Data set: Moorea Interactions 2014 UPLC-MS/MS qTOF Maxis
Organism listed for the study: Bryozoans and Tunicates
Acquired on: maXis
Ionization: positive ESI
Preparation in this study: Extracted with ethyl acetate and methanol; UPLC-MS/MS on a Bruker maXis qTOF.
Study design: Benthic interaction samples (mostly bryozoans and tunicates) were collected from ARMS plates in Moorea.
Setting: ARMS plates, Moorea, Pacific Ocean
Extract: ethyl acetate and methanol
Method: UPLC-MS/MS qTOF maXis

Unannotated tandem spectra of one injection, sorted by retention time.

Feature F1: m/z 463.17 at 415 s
[124.06, 12]
[127.00, 12]
[128.75, 9]
[186.04, 10]
[233.99, 11]
[293.09, 11]
[294.23, 36]
[419.06, 9]
[456.18, 9]
[463.17, 100]

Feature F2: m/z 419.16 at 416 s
[92.31, 18]
[112.96, 15]
[126.49, 16]
[142.02, 16]
[211.05, 20]
[212.00, 17]
[216.87, 17]
[238.58, 16]
[310.79, 17]
[419.16, 100]

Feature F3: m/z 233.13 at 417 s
[60.26, 32]
[105.04, 32]
[107.06, 34]
[132.87, 37]
[133.94, 34]
[157.52, 36]
[161.09, 47]
[175.07, 34]
[188.03, 32]
[217.10, 100]

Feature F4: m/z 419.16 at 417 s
[74.76, 10]
[132.07, 11]
[146.06, 10]
[157.50, 11]
[226.44, 11]
[250.07, 19]
[284.21, 13]
[285.03, 10]
[333.08, 15]
[419.16, 100]

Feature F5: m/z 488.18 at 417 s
[176.94, 62]
[323.03, 41]
[352.87, 45]
[377.05, 57]
[420.51, 41]
[444.44, 40]
[445.15, 83]
[445.19, 43]
[488.23, 100]
[488.26, 45]

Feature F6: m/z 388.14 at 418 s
[60.41, 48]
[63.51, 42]
[88.51, 42]
[117.94, 52]
[176.06, 100]
[184.02, 43]
[203.57, 44]
[251.47, 50]
[255.82, 55]
[385.19, 77]

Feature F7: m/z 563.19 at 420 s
[127.27, 7]
[181.00, 11]
[251.09, 8]
[293.09, 100]
[294.10, 19]
[295.10, 11]
[308.07, 8]
[421.65, 8]
[561.19, 7]
[561.24, 9]

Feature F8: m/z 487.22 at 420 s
[156.48, 18]
[258.09, 17]
[272.07, 17]
[284.22, 24]
[306.80, 18]
[369.14, 18]
[374.08, 22]
[392.74, 18]
[445.14, 18]
[487.23, 100]

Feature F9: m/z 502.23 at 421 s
[56.94, 10]
[120.16, 9]
[125.03, 10]
[200.15, 100]
[201.14, 14]
[235.07, 14]
[248.06, 10]
[415.10, 12]
[433.08, 16]
[502.23, 72]

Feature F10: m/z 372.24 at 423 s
[56.71, 24]
[66.70, 33]
[106.06, 36]
[158.51, 25]
[239.87, 29]
[240.20, 25]
[283.49, 26]
[311.21, 100]
[370.20, 25]
[370.31, 38]

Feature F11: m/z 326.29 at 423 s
[46.52, 10]
[54.14, 10]
[121.03, 9]
[146.97, 8]
[155.03, 9]
[184.15, 9]
[186.13, 9]
[186.17, 79]
[241.12, 8]
[326.29, 100]

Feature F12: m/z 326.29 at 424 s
[52.63, 13]
[99.43, 14]
[136.90, 14]
[144.99, 14]
[149.03, 14]
[186.17, 57]
[214.19, 19]
[230.68, 16]
[234.22, 13]
[326.29, 100]

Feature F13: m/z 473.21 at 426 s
[137.02, 16]
[139.04, 15]
[184.02, 14]
[261.19, 14]
[270.91, 18]
[319.07, 15]
[340.80, 14]
[473.15, 14]
[473.22, 100]
[473.27, 17]

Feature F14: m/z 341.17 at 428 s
[104.08, 28]
[124.94, 25]
[131.05, 28]
[146.98, 25]
[199.51, 31]
[222.00, 24]
[230.56, 25]
[280.82, 27]
[301.12, 27]
[341.17, 100]

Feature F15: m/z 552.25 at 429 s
[104.07, 30]
[184.02, 100]
[222.93, 31]
[258.05, 35]
[316.06, 31]
[348.10, 31]
[366.15, 30]
[461.09, 33]
[479.87, 37]
[506.23, 31]

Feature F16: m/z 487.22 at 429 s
[107.06, 13]
[124.10, 18]
[158.04, 15]
[207.08, 13]
[211.05, 15]
[214.86, 15]
[250.57, 15]
[272.03, 15]
[375.11, 16]
[487.22, 100]

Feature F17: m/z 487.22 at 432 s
[59.60, 13]
[125.99, 12]
[240.85, 13]
[254.59, 15]
[311.11, 13]
[320.13, 12]
[376.73, 12]
[430.17, 15]
[487.22, 100]
[487.28, 13]

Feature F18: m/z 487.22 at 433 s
[128.11, 12]
[135.08, 11]
[198.91, 13]
[210.97, 11]
[214.35, 12]
[261.59, 12]
[273.83, 12]
[341.08, 11]
[350.98, 11]
[487.22, 100]

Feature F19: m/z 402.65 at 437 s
[184.02, 45]
[290.13, 100]
[291.13, 39]
[311.21, 35]
[341.08, 98]
[342.09, 47]
[343.10, 52]
[361.09, 35]
[400.20, 71]
[402.28, 57]

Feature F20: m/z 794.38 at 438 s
[114.83, 8]
[143.06, 8]
[184.02, 100]
[377.13, 8]
[478.17, 8]
[717.17, 9]
[724.27, 8]
[731.29, 9]
[791.34, 11]
[794.37, 17]

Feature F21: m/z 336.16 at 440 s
[101.05, 8]
[123.09, 9]
[136.60, 11]
[149.06, 10]
[150.10, 9]
[195.04, 15]
[224.06, 100]
[225.07, 16]
[325.46, 9]
[336.16, 23]

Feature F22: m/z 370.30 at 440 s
[111.09, 31]
[149.22, 23]
[174.14, 24]
[200.89, 31]
[202.16, 40]
[231.19, 27]
[258.22, 28]
[327.10, 25]
[368.32, 26]
[370.30, 100]

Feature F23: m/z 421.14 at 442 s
[77.49, 48]
[147.07, 100]
[250.08, 52]
[251.08, 56]
[263.06, 55]
[283.58, 59]
[312.86, 49]
[319.13, 48]
[401.19, 63]
[421.14, 72]

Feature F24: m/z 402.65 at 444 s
[104.08, 45]
[121.08, 19]
[184.02, 33]
[222.01, 22]
[222.03, 22]
[341.08, 100]
[342.09, 41]
[343.09, 52]
[363.12, 19]
[400.20, 38]

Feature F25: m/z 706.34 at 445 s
[58.35, 13]
[184.02, 100]
[184.05, 18]
[289.72, 13]
[353.16, 19]
[377.12, 51]
[378.12, 24]
[421.14, 18]
[544.42, 14]
[706.37, 29]

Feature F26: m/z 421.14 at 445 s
[119.05, 37]
[122.00, 36]
[124.97, 37]
[128.02, 39]
[153.01, 100]
[220.93, 42]
[304.15, 37]
[361.12, 55]
[369.17, 37]
[407.58, 42]

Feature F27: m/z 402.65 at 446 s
[252.10, 26]
[254.56, 26]
[269.58, 27]
[291.63, 25]
[341.08, 100]
[342.19, 24]
[343.09, 65]
[355.12, 26]
[385.05, 28]
[400.24, 26]

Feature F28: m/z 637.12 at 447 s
[105.04, 17]
[275.11, 22]
[336.93, 22]
[341.07, 19]
[476.12, 19]
[526.03, 17]
[581.08, 100]
[582.08, 53]
[637.13, 30]
[637.24, 21]

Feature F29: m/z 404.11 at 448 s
[146.94, 44]
[184.02, 63]
[219.47, 54]
[223.99, 45]
[227.00, 46]
[242.00, 80]
[295.10, 69]
[341.08, 100]
[343.09, 84]
[361.09, 78]

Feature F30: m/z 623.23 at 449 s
[47.72, 55]
[158.92, 67]
[259.12, 62]
[282.10, 56]
[341.08, 55]
[344.04, 54]
[347.10, 63]
[605.23, 67]
[621.22, 100]
[623.23, 89]
